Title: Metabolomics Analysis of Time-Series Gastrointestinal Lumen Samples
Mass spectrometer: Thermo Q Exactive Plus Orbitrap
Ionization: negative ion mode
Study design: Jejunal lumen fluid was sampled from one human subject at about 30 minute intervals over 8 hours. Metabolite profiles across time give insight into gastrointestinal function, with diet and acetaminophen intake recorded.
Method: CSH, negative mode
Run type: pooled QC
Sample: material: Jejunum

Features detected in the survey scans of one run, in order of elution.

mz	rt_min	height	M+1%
374.893	5.70	1.3e5	-
286.911	5.71	4.8e5	-
440.948	5.72	1.3e5	78
297.997	5.73	1.9e5	-
926.609	5.73	1.6e5	-
268.900	5.73	1.4e5	-
209.933	5.73	1.1e5	-
844.606	5.73	9.6e5	58
210.930	5.73	3.8e5	-
492.361	5.73	1.3e5	-
908.648	5.73	1.2e5	-
139.005	5.74	5.2e5	-
334.106	5.74	1.1e5	-
288.908	5.75	2.7e5	-
447.217	5.76	1.8e5	-
623.488	5.76	1.5e5	-
599.443	5.76	1.3e5	-
600.494	5.76	2.2e5	25
233.923	5.77	1.9e5	-
598.496	5.78	6.3e5	-
622.540	5.78	1.6e5	-
370.867	5.78	1.2e5	-
370.243	5.78	1.8e5	-
625.515	5.80	1.5e5	-
137.026	5.80	1.5e5	-
804.575	5.81	1.4e5	-
602.317	5.81	2.3e5	22
565.340	5.82	2.6e5	42
601.314	5.83	5.8e5	-
564.342	5.84	8.3e5	-
600.319	5.84	6.1e5	-
626.336	5.84	2.0e5	-
649.504	5.84	2.5e5	43
625.459	5.85	1.5e5	37
561.487	5.86	5.9e5	-
212.089	5.86	6.2e5	-
292.891	5.87	2.3e5	-
127.000	5.88	9.3e5	-
562.491	5.88	2.2e5	-
137.026	5.88	1.2e5	-
414.886	5.89	2.0e5	-
595.541	5.89	2.2e5	50
477.391	5.89	2.0e5	-
121.028	5.89	1.3e5	-
146.964	5.89	1.3e5	-
598.540	5.90	2.0e5	-
213.136	5.90	1.4e5	-
146.023	5.90	1.2e5	-
135.034	5.91	2.3e5	-
310.901	5.91	2.1e5	-
491.377	5.91	1.4e5	-
571.496	5.92	3.0e5	36
212.096	5.92	2.2e5	-
601.515	5.92	1.1e5	-
574.496	5.92	4.4e5	45
870.621	5.92	1.2e5	83
213.020	5.93	1.9e5	-
826.632	5.94	1.7e5	62
890.638	5.94	3.6e5	45
279.232	5.95	1.9e5	-
649.503	5.95	1.5e5	-
651.475	5.96	8.0e5	39
213.133	5.96	1.6e5	-
625.459	5.96	1.1e5	-
212.926	5.99	2.2e5	-
211.226	5.99	2.2e5	-
662.507	5.99	2.1e5	-
284.989	5.99	1.3e5	-
212.021	6.00	9.2e5	11
215.081	6.00	1.1e5	-
492.361	6.01	2.9e5	-
137.026	6.01	2.4e5	-
213.136	6.01	1.4e5	-
359.152	6.01	1.4e5	-
212.014	6.01	1.0e6	-
393.294	6.01	2.6e5	-
711.504	6.01	2.2e5	-
533.405	6.01	1.4e5	-
139.005	6.02	4.5e5	-
378.275	6.02	3.9e5	-
624.519	6.02	3.0e5	48
465.466	6.02	2.4e5	-
230.048	6.02	1.7e5	-
287.993	6.02	1.5e5	-
276.991	6.02	1.5e5	-
127.000	6.03	9.9e5	-
491.358	6.03	8.4e5	-
593.524	6.03	5.2e5	52
634.552	6.03	4.1e5	-
152.635	6.03	3.9e5	-
830.635	6.03	3.2e5	-
661.504	6.03	3.0e5	-
419.318	6.03	2.8e5	-
396.929	6.03	2.6e5	-
146.624	6.03	2.2e5	-
152.639	6.03	2.1e5	-
770.613	6.03	2.1e5	-
152.886	6.03	1.7e5	-
610.268	6.03	1.6e5	-
692.543	6.03	1.6e5	-
